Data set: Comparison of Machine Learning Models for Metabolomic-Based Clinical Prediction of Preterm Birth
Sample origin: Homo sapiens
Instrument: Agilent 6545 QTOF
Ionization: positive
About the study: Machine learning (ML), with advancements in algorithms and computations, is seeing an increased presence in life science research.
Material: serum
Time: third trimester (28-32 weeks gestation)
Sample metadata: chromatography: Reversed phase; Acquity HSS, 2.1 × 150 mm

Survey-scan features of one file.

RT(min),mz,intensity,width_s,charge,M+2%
3.37,241.068,1.8e3,5,-,-
3.37,367.182,1.3e3,5,-,-
3.37,485.357,1.1e3,4,1,-
3.37,349.138,7.5e2,5,-,-
3.38,225.073,3.2e3,9,-,-
3.38,163.034,1.9e3,4,-,-
3.38,184.097,1.5e3,3,-,-
3.38,425.188,1.3e3,2,-,-
3.38,202.108,1.0e3,4,-,-
3.38,202.047,7.6e2,4,-,-
3.38,211.143,1.6e3,3,-,-
3.39,321.141,2.4e3,3,1,-
3.39,395.177,1.9e3,3,-,-
3.39,255.120,9.0e2,6,-,-
3.39,120.080,1.8e3,4,-,-
3.39,178.083,1.3e3,13,-,-
3.39,194.079,1.2e3,4,-,-
3.39,189.123,1.2e3,4,-,-
3.39,179.067,8.8e2,14,-,-
3.40,299.158,9.6e2,4,-,-
3.41,102.091,1.1e3,4,-,-
3.41,323.100,9.8e2,3,-,-
3.41,293.146,3.4e3,5,-,-
3.41,239.148,2.9e3,3,1,-
3.41,256.174,8.0e2,3,-,-
3.42,201.109,1.8e3,6,-,-
3.42,139.051,1.6e3,3,-,-
3.42,219.053,2.3e3,3,-,-
3.42,87.028,1.4e3,3,-,-
3.42,182.061,1.0e3,4,-,-
3.42,73.065,9.9e2,3,-,-
3.42,145.017,6.3e2,3,-,-
3.43,173.018,4.3e3,3,-,-
3.43,569.291,1.7e3,4,1,-
3.43,205.044,1.2e3,4,-,-
3.43,208.028,8.6e2,5,-,-
3.43,107.541,8.0e2,2,-,-
3.43,259.048,8.0e2,4,-,-
3.43,89.060,7.4e2,4,-,-
3.43,133.051,6.7e2,4,-,-
3.43,130.028,6.6e2,4,-,-
3.43,307.112,6.6e2,3,-,-
3.43,301.094,6.4e2,2,-,-
3.43,167.001,4.4e3,4,-,-
3.43,104.518,1.2e3,4,-,-
3.43,151.052,6.7e2,3,-,-
3.43,271.078,6.4e2,7,-,-
3.43,285.149,6.2e2,3,-,-
3.44,151.036,7.4e2,4,-,-
3.44,117.102,3.9e3,4,-,-
3.44,181.072,2.5e3,3,-,-
3.44,221.170,8.4e2,4,-,-
3.44,295.157,7.8e2,5,-,-
3.44,152.081,6.1e2,5,-,-
3.45,247.114,1.8e3,9,-,-
3.45,693.366,1.2e3,3,1,-
3.45,420.209,7.5e2,5,-,-
3.46,542.293,4.6e3,3,1,-
3.46,390.199,3.5e3,4,1,-
3.46,267.133,2.5e3,5,1,-
3.46,478.250,2.4e3,4,1,-
3.46,195.063,1.5e3,4,-,-
3.46,249.060,1.4e3,5,-,-
3.46,289.049,7.5e2,4,-,-
3.46,346.175,6.7e2,8,-,-
3.46,91.054,6.5e2,4,-,-
3.46,379.182,2.6e3,4,1,-
3.46,409.187,1.9e3,3,1,-
3.46,143.072,1.6e3,4,-,-
3.46,142.065,1.0e3,4,-,-
3.46,115.054,7.6e2,3,-,-
3.46,270.097,7.3e2,5,-,-
3.47,170.060,4.4e3,3,-,-
3.47,275.109,2.8e3,4,-,-
3.47,130.065,1.9e3,3,-,-
3.47,302.146,1.3e3,3,-,-
3.47,160.076,1.1e3,4,-,-
3.47,117.057,9.2e2,4,-,-
3.47,394.232,2.5e3,11,1,-
3.47,531.277,7.3e2,5,-,-
3.47,462.219,6.1e2,11,-,-
3.48,372.188,4.7e3,16,1,-
3.48,431.225,3.0e3,2,-,-
3.48,492.230,8.9e2,3,-,-
3.48,301.125,1.6e3,5,-,-
3.48,217.068,1.5e3,4,-,-
3.48,515.282,1.2e3,3,1,-
3.49,200.090,1.7e3,5,-,-
3.49,238.106,1.4e3,8,-,-
3.49,161.065,1.9e3,4,-,-
3.49,464.235,1.4e3,5,1,-
3.49,237.109,8.6e2,6,-,-
3.49,401.704,5.9e2,3,-,-
3.50,283.173,9.8e2,4,-,-
3.50,337.180,8.6e2,2,-,-
3.50,136.073,3.2e3,3,-,-
3.50,277.649,1.1e3,3,2,-
3.51,289.125,2.3e3,10,-,-
3.51,554.291,2.1e3,3,1,-
3.51,172.052,1.1e3,3,-,-
3.52,332.131,8.2e2,3,-,-
3.52,269.098,2.2e3,13,-,-
3.52,222.112,5.9e2,6,-,-
3.53,259.114,1.5e3,5,-,-
3.53,236.127,1.2e3,3,-,-
3.53,185.115,8.2e2,4,-,-
3.53,237.159,1.7e3,3,-,-
3.53,315.140,1.4e3,10,-,-
3.53,173.107,1.4e3,3,-,-
3.53,177.051,9.1e2,5,-,-
3.54,168.063,4.1e3,4,-,-
3.54,102.091,2.4e3,4,-,-
3.54,115.075,1.2e3,4,-,-
3.54,189.123,1.2e3,3,-,-
3.54,267.127,7.4e2,5,-,-
3.54,253.153,6.7e2,4,-,-
3.54,321.150,6.5e2,7,-,-
3.54,210.110,8.2e2,5,-,-
3.54,199.157,7.7e2,3,-,-
3.55,337.173,1.1e3,5,-,-
3.55,197.128,8.5e2,8,-,-
3.55,240.121,6.5e2,4,-,-
3.56,432.209,4.1e3,5,-,-
3.56,404.214,3.3e3,7,1,-
3.56,167.067,9.7e2,7,-,-
3.56,291.132,9.2e2,5,-,-
3.56,693.366,7.1e2,5,-,-
3.56,575.303,7.0e2,5,-,-
3.57,226.015,1.5e3,4,-,-
3.57,193.045,8.5e2,3,-,-
3.57,171.063,7.5e2,4,-,-
3.57,215.023,7.3e2,5,-,-
3.57,556.308,7.3e2,8,-,-
3.57,150.044,5.1e3,3,2,-
3.57,261.141,3.9e3,2,1,-
3.57,299.079,2.9e3,3,1,-
3.57,319.162,2.8e3,8,-,-
3.57,210.044,1.6e3,4,-,-
3.57,299.145,1.5e3,5,-,-
3.57,321.061,7.1e2,3,-,-
3.57,106.027,6.5e2,4,-,-
3.58,261.064,2.4e3,4,-,-
3.58,131.036,2.3e3,4,-,-
3.58,96.521,1.6e3,4,-,-
3.58,448.240,1.5e3,5,-,-
3.58,582.297,1.4e3,3,1,-
3.58,97.991,8.5e2,5,-,-
3.58,85.012,7.8e2,5,-,-
3.58,95.049,6.5e2,5,-,-
3.58,126.091,2.4e3,4,-,-
3.58,543.287,2.0e3,4,-,-
3.58,180.063,6.3e2,6,-,-
3.58,546.295,6.2e2,6,-,-
3.59,151.032,2.9e3,4,-,-
3.59,410.227,1.9e3,6,-,-
3.59,148.112,1.2e3,4,-,-
3.59,165.138,1.1e3,3,-,-
3.59,200.128,2.8e3,3,-,-
3.59,418.225,2.3e3,12,1,-
3.59,103.590,1.1e3,4,-,-
3.59,158.118,8.0e2,4,-,-
3.59,433.212,7.9e2,6,-,-
3.59,56.049,6.8e2,3,-,-
3.60,545.292,2.3e3,6,-,-
3.60,298.125,8.8e2,4,-,-
3.60,221.078,4.5e3,6,-,-
3.60,257.099,1.8e3,26,-,-
3.60,617.314,1.5e3,5,1,-
3.60,154.084,1.2e3,3,-,-
3.61,182.080,3.6e3,4,-,-
3.61,168.100,1.4e3,4,-,-
3.61,132.102,1.0e3,5,-,-
3.61,159.065,7.7e2,3,-,-
3.61,212.091,7.7e2,12,-,-
3.61,109.041,6.6e2,4,-,-
3.62,263.080,1.1e3,9,-,-
3.62,271.165,8.4e2,3,-,-
3.62,259.078,2.6e3,3,-,-
3.62,303.140,2.5e3,4,1,-
3.62,208.094,1.5e3,4,-,-
3.62,194.079,1.0e3,4,-,-
3.62,216.123,1.0e3,3,-,-
3.62,174.092,8.0e2,3,-,-
3.62,211.057,7.0e2,5,-,-
3.63,345.151,1.6e3,5,-,-
3.63,275.136,8.8e2,11,-,-
3.63,214.086,6.9e2,3,-,-
3.63,222.080,6.6e2,6,-,-
3.64,189.123,1.6e3,3,-,-
3.65,244.154,6.7e2,3,-,-
3.66,117.549,3.1e3,4,-,-
3.66,76.523,9.7e2,3,-,-
3.67,198.083,3.6e3,4,2,-
3.67,245.099,2.7e3,4,-,-
3.67,133.064,1.4e3,3,-,-
3.67,311.126,1.3e3,3,-,-
3.67,96.080,1.1e3,4,-,-
3.67,97.537,8.1e2,3,-,-
3.67,106.041,7.7e2,5,-,-
3.67,282.101,6.5e2,3,-,-
3.67,441.162,6.0e2,4,-,-
3.67,153.578,1.4e3,2,-,-
3.67,171.099,1.2e3,4,-,-
3.67,208.133,6.9e2,4,-,-
3.67,283.650,6.2e2,3,2,-
3.68,234.109,1.1e3,3,-,-
3.68,357.211,9.5e2,4,-,-
3.68,124.007,6.6e2,4,-,-
3.68,219.083,7.8e2,4,-,-
3.69,283.166,1.1e3,3,-,-
3.69,155.154,8.2e2,5,-,-
3.69,125.536,7.6e2,4,-,-
3.69,158.096,1.8e3,4,-,-
3.69,413.214,1.2e3,5,1,-
3.69,531.313,7.2e2,3,-,-
3.70,255.170,2.9e3,3,1,-
3.70,184.097,1.1e3,3,-,-
3.70,344.156,8.2e2,4,-,-
3.71,287.160,5.0e3,5,2,-
3.71,238.104,1.1e3,4,-,-
3.71,573.312,7.4e2,5,-,-
3.71,115.075,7.3e2,3,-,-
3.71,300.200,5.9e2,3,-,-
3.71,137.559,1.7e3,3,-,-
3.71,167.077,9.7e2,4,-,-
3.71,112.075,7.4e2,3,-,-
3.71,161.065,6.2e2,4,-,-
3.72,209.137,1.5e3,3,-,-
3.72,122.546,8.9e2,8,-,-
3.72,131.551,7.6e2,4,-,-
3.72,90.022,7.3e2,4,-,-
3.72,317.089,6.4e2,4,-,-
3.73,160.064,5.1e3,3,2,-
3.73,259.114,3.8e3,4,1,-
3.73,206.088,2.0e3,3,2,-
3.73,242.033,1.5e3,4,-,-
3.73,300.147,1.4e3,2,-,-
3.73,99.080,1.3e3,3,-,-
3.73,216.606,1.1e3,3,-,-
3.73,127.041,9.8e2,4,-,-
3.73,188.563,6.4e2,3,-,-
3.73,241.015,6.3e2,3,-,-
3.73,81.017,3.9e3,4,-,-
3.73,110.536,2.4e3,4,-,-
3.73,130.030,2.3e3,4,-,-
3.73,136.046,1.5e3,5,-,-
3.73,142.555,1.5e3,2,-,-
3.73,114.055,1.3e3,5,-,-
3.73,151.059,1.0e3,3,-,-
3.73,107.966,9.6e2,4,-,-
3.73,365.126,8.6e2,2,-,-
3.73,281.174,8.4e2,3,-,-
3.73,249.070,6.1e2,7,-,-
3.74,207.063,2.2e3,7,-,-
3.74,102.032,2.2e3,4,-,-
3.74,335.157,8.4e2,4,-,-
3.74,109.517,7.4e2,3,-,-
3.74,240.120,1.7e3,4,-,-
3.75,200.089,3.6e3,3,-,-
3.75,193.094,1.3e3,3,-,-
3.76,206.117,1.0e3,4,-,-
3.76,352.221,6.1e2,4,-,-
3.77,245.099,4.0e3,4,1,-
3.77,330.178,2.1e3,3,-,-
3.77,359.166,1.6e3,4,-,-
3.77,140.107,1.4e3,3,-,-
3.77,239.138,6.5e2,6,-,-
3.78,233.126,3.9e3,3,1,-
3.78,180.100,3.8e3,5,-,-
3.78,129.102,9.5e2,5,-,-
3.78,155.107,2.1e3,3,-,-
3.78,319.134,2.0e3,4,-,-
3.79,237.109,1.5e3,4,-,-
3.79,283.165,1.0e3,4,-,-
3.79,318.177,6.1e2,3,-,-
3.79,239.088,1.9e3,8,-,-
3.80,388.182,6.5e2,6,-,-
3.81,165.091,1.4e3,3,-,-
3.81,283.114,1.3e3,20,-,-
3.81,410.227,6.1e2,3,-,-
3.81,178.083,2.2e3,3,-,-
3.81,171.112,1.8e3,4,-,-
3.81,144.102,1.3e3,4,-,-
3.81,617.314,1.1e3,9,1,-
3.81,464.235,9.8e2,4,2,-
3.81,125.107,8.4e2,3,-,-
3.82,295.128,1.1e3,4,-,-
3.82,432.209,7.7e2,4,-,-
3.83,271.114,2.1e3,5,-,-
3.83,102.091,2.0e3,4,-,-
3.83,315.146,1.1e3,5,3,-
3.83,160.169,1.5e3,4,-,-
3.83,169.086,8.0e2,5,-,-
3.84,448.240,1.2e3,9,1,-
3.84,97.065,1.1e3,6,-,-
3.84,231.060,7.4e2,4,-,-
3.84,246.169,3.4e3,4,1,-
3.84,111.080,1.5e3,6,-,-
3.84,245.134,1.3e3,3,-,-
3.84,139.075,8.4e2,8,-,-
3.84,113.025,6.9e2,3,-,-
3.85,181.084,3.9e3,7,-,-
3.85,243.083,3.3e3,5,1,-
3.85,269.126,2.4e3,3,-,-
3.85,188.070,1.8e3,4,-,-
3.85,198.055,1.6e3,4,-,-
3.85,291.130,8.0e2,5,-,-
3.85,174.148,7.3e2,3,-,-
3.85,361.172,6.6e2,3,-,-
3.85,225.073,3.1e3,11,-,-
3.85,505.300,1.7e3,11,-,-
3.85,431.232,1.3e3,12,-,-
3.85,575.302,6.8e2,6,-,-
3.86,193.084,2.9e3,6,-,-
3.86,483.256,2.5e3,14,1,-
3.86,270.130,1.6e3,4,-,-
3.86,294.132,9.0e2,5,-,-
3.86,185.114,2.2e3,3,-,-
3.86,556.309,1.1e3,11,-,-
3.87,215.089,3.3e3,3,-,-
3.87,524.283,1.2e3,3,-,-
3.87,285.130,2.3e3,5,1,21
3.89,196.095,3.2e3,3,-,-
3.89,171.101,6.1e2,3,-,-
3.89,257.135,1.1e3,4,-,-
3.89,122.054,7.3e2,3,-,-
3.90,138.091,2.6e3,4,-,-
3.90,151.074,1.2e3,4,-,-
3.90,273.064,7.1e2,4,-,-
3.90,215.025,6.1e2,11,-,-
3.90,213.043,5.9e2,4,-,-
3.90,194.079,5.9e2,9,-,-
3.90,171.065,1.8e3,5,-,-
3.90,191.044,1.3e3,3,-,-
3.90,134.547,1.1e3,5,-,-
3.90,129.091,6.4e2,5,-,-
3.91,330.178,1.6e3,3,1,-
3.91,104.536,1.4e3,3,-,-
3.91,199.058,5.0e3,3,1,-
3.91,233.126,2.5e3,4,-,-
3.91,359.166,1.8e3,7,-,-
3.91,289.151,7.9e2,20,-,-
3.92,243.120,3.6e3,9,1,-
3.92,179.127,1.9e3,3,-,-
3.92,374.204,5.2e3,3,1,-
3.92,295.131,1.5e3,3,-,-
3.92,208.094,1.4e3,4,-,-
3.93,289.124,2.0e3,4,-,-
3.93,490.251,1.3e3,5,1,-
3.93,478.251,1.2e3,7,-,-
3.93,521.295,9.8e2,10,-,-
3.94,147.042,4.1e3,3,1,-
3.94,171.112,2.9e3,4,1,-
3.94,144.102,1.6e3,4,-,-
3.94,191.030,1.2e3,3,-,-
3.94,88.039,6.1e2,3,-,-
3.94,404.214,3.4e3,8,1,-
3.94,265.154,3.0e3,4,1,-
3.95,123.080,4.7e3,3,-,-
3.95,182.115,4.0e3,3,-,-
3.95,101.021,2.6e3,3,-,-
3.95,247.078,2.4e3,3,-,-
3.95,105.033,1.7e3,4,-,-
3.95,195.063,1.6e3,8,-,-
3.95,206.012,1.2e3,3,-,-
3.95,194.117,9.9e2,4,-,-
3.95,344.226,9.3e2,3,-,-
3.95,80.507,7.7e2,4,-,-
3.95,417.232,7.3e2,3,-,-
3.95,181.122,6.4e2,2,-,-
3.95,176.068,1.7e3,3,-,-
3.95,255.170,8.7e2,3,-,-
3.95,148.562,8.2e2,4,-,-
3.95,121.534,6.8e2,3,-,-
3.95,241.068,5.9e2,9,-,-
3.96,263.074,4.5e3,3,1,-
3.96,320.124,1.6e3,3,-,-
3.96,124.076,9.4e2,5,-,-
3.96,301.125,8.2e2,8,-,-
3.96,343.030,7.2e2,3,-,-
3.96,342.106,7.2e2,3,-,-
3.96,192.063,3.5e3,3,-,-
3.96,163.039,1.2e3,4,-,-
3.96,170.081,9.7e2,3,-,-
3.97,211.057,1.5e3,5,-,-
3.97,165.091,7.7e2,7,-,-
3.97,203.029,7.2e2,5,-,-
3.97,291.167,4.4e3,3,1,-
3.97,589.319,2.9e3,15,1,-
3.97,654.346,1.8e3,5,1,-
3.97,499.251,1.1e3,4,-,-
3.97,218.138,8.6e2,7,-,-
3.98,183.063,1.8e3,4,-,-
3.99,501.266,1.1e3,15,-,-
3.99,543.278,1.4e3,11,1,-
3.99,151.073,1.4e3,4,-,-
3.99,686.371,8.6e2,7,-,-
3.99,167.032,7.0e2,3,-,-
3.99,127.039,6.5e2,4,-,-
3.99,427.230,5.9e2,8,-,-
